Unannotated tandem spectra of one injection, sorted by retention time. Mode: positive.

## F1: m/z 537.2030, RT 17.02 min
m/z (Th), norm. int.
137.1316, 1000
165.1275, 382
519.2032, 351
81.0691, 200
337.0725, 175
520.2013, 148
107.0867, 110
138.1402, 105
147.1181, 94
501.1931, 93

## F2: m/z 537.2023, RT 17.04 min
m/z (Th), norm. int.
137.1322, 1000
519.2027, 284
165.1295, 283
337.0740, 245
81.0707, 212
147.1151, 127
520.2070, 126
109.1013, 96
501.1951, 92
107.0855, 84

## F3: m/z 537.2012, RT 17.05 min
m/z (Th), norm. int.
137.1335, 1000
519.2032, 427
165.1283, 401
337.0736, 222
147.1166, 201
81.0706, 179
520.2010, 176
183.1390, 171
138.1359, 151
501.1854, 97

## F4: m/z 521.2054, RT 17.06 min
m/z (Th), norm. int.
137.1325, 1000
165.1271, 330
323.0943, 319
147.1158, 268
503.2107, 259
321.0785, 193
81.0725, 177
184.0740, 174
104.1097, 169
505.2276, 110

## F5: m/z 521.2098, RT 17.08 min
m/z (Th), norm. int.
137.1321, 1000
503.2087, 281
165.1259, 265
321.0850, 177
81.0702, 110
95.0857, 102
147.1264, 102
503.3088, 99
138.1394, 98
475.2245, 97

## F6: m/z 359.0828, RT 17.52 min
m/z (Th), norm. int.
105.0334, 1000
106.0357, 113
95.0849, 89
77.0369, 71
83.0840, 61
109.1079, 60
137.0775, 54

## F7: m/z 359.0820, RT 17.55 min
m/z (Th), norm. int.
105.0339, 1000
106.0365, 124
77.0386, 93

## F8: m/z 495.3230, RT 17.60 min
m/z (Th), norm. int.
105.0332, 1000
263.2401, 325
385.2687, 261
123.0457, 244
459.3126, 209
245.2255, 133
459.3880, 114
460.3093, 111
179.0691, 98
163.1485, 96

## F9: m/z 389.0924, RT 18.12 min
m/z (Th), norm. int.
105.0333, 1000
77.0391, 119
106.0377, 77

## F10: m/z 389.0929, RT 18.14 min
m/z (Th), norm. int.
105.0337, 1000
77.0385, 75
106.0387, 75

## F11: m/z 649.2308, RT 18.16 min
m/z (Th), norm. int.
131.0495, 1000
399.1490, 252
381.1207, 233
83.0491, 164
103.0519, 116
132.0537, 109
347.0486, 86
181.1199, 76
400.1554, 73
111.0798, 61

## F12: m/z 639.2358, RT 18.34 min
m/z (Th), norm. int.
639.2433, 1000
535.2208, 88
553.2628, 86
621.2264, 73
622.2475, 71
579.2250, 62
461.3586, 50
517.2155, 49
83.0640, 45
580.3062, 44

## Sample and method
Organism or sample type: Eremophila alternifolia
Mass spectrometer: micrOTOF-Q II
Preparation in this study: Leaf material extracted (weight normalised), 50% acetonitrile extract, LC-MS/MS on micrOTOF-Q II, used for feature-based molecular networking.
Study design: Leaf extracts of 291 species and subspecies of the plant tribe Myoporeae, mainly Eremophila, were profiled by untargeted LC-MS/MS to build a molecular network of chemical diversity. Samples are grouped by phylogenetic clade, leaf traits, pollination, distribution and traditional use. Pooled QC samples are included.
Material: leaf extract
Setting: eremean
Phylogenetic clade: ag
Study: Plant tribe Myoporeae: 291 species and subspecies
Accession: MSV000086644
